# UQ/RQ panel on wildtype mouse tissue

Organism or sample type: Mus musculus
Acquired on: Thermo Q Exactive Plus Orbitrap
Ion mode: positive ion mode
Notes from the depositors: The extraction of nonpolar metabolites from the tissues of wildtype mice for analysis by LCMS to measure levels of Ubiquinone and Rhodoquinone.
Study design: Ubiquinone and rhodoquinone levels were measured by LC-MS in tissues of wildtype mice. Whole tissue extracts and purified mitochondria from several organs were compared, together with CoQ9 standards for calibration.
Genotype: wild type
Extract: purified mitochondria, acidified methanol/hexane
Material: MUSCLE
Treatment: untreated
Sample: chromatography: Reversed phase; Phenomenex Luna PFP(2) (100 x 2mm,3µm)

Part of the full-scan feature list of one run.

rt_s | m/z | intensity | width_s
620 | 756.548 | 1.3e4 | 2
621 | 748.517 | 1.5e4 | 3
622 | 752.534 | 1.3e4 | 12
624 | 816.711 | 1.7e4 | 15
625 | 874.636 | 1.2e4 | 1
626 | 814.552 | 1.3e4 | 3
628 | 793.564 | 1.4e4 | 8
628 | 838.549 | 1.4e4 | 13
628 | 746.590 | 1.2e4 | 1
628 | 814.541 | 1.5e4 | 5
629 | 747.506 | 1.3e4 | 2
631 | 776.561 | 1.3e4 | 26
632 | 810.589 | 1.9e4 | 26
632 | 718.566 | 1.6e4 | 15
635 | 834.241 | 1.8e4 | 41
635 | 814.700 | 1.3e4 | 12
636 | 816.710 | 1.7e4 | 33
636 | 814.541 | 1.3e4 | 5
637 | 838.547 | 1.3e4 | 1
638 | 740.538 | 2.1e4 | 78
638 | 752.537 | 1.2e4 | 6
639 | 718.566 | 1.4e4 | 3
640 | 814.540 | 1.3e4 | 3
640 | 838.542 | 1.3e4 | 3
642 | 718.568 | 1.5e4 | 5
642 | 814.551 | 1.2e4 | 3
644 | 793.563 | 1.2e4 | 5
645 | 752.535 | 1.2e4 | 2
646 | 819.594 | 1.3e4 | 27
647 | 752.540 | 1.4e4 | 2
647 | 838.556 | 1.2e4 | 1
647 | 814.540 | 1.2e4 | 2
648 | 787.613 | 1.5e4 | 1
648 | 809.586 | 1.4e4 | 19
648 | 752.532 | 1.2e4 | 4
649 | 814.698 | 1.3e4 | 5
649 | 814.553 | 1.3e4 | 6
650 | 838.554 | 1.4e4 | 9
650 | 718.567 | 1.3e4 | 9
651 | 787.597 | 1.8e4 | 4
654 | 746.582 | 1.6e4 | 19
655 | 787.596 | 1.8e4 | 14
657 | 793.566 | 1.2e4 | 5
658 | 810.586 | 1.5e4 | 11
661 | 838.554 | 1.3e4 | 13
662 | 746.578 | 1.5e4 | 3
663 | 816.715 | 1.3e4 | 1
664 | 816.704 | 1.4e4 | 2
665 | 810.589 | 1.4e4 | 5
666 | 628.512 | 1.2e4 | 2
666 | 718.565 | 1.4e4 | 27
668 | 787.617 | 1.5e4 | 1
668 | 752.522 | 1.2e4 | 2
669 | 787.595 | 1.7e4 | 3
670 | 774.545 | 1.3e4 | 2
670 | 816.708 | 2.1e4 | 8
672 | 628.510 | 1.2e4 | 5
673 | 814.696 | 1.2e4 | 2
673 | 628.517 | 1.2e4 | 5
674 | 787.596 | 1.7e4 | 4
675 | 746.580 | 1.6e4 | 10
676 | 774.549 | 1.5e4 | 2
676 | 736.579 | 1.8e4 | 14
677 | 838.555 | 1.2e4 | 12
678 | 752.524 | 1.2e4 | 3
679 | 628.519 | 1.3e4 | 2
679 | 814.553 | 1.3e4 | 12
681 | 816.700 | 1.2e4 | 2
682 | 814.701 | 1.2e4 | 5
683 | 834.612 | 1.3e4 | 2
684 | 810.580 | 1.3e4 | 1
684 | 778.549 | 1.2e4 | 18
684 | 752.531 | 1.5e4 | 10
685 | 834.612 | 1.3e4 | 2
685 | 787.595 | 1.9e4 | 12
688 | 816.701 | 1.5e4 | 2
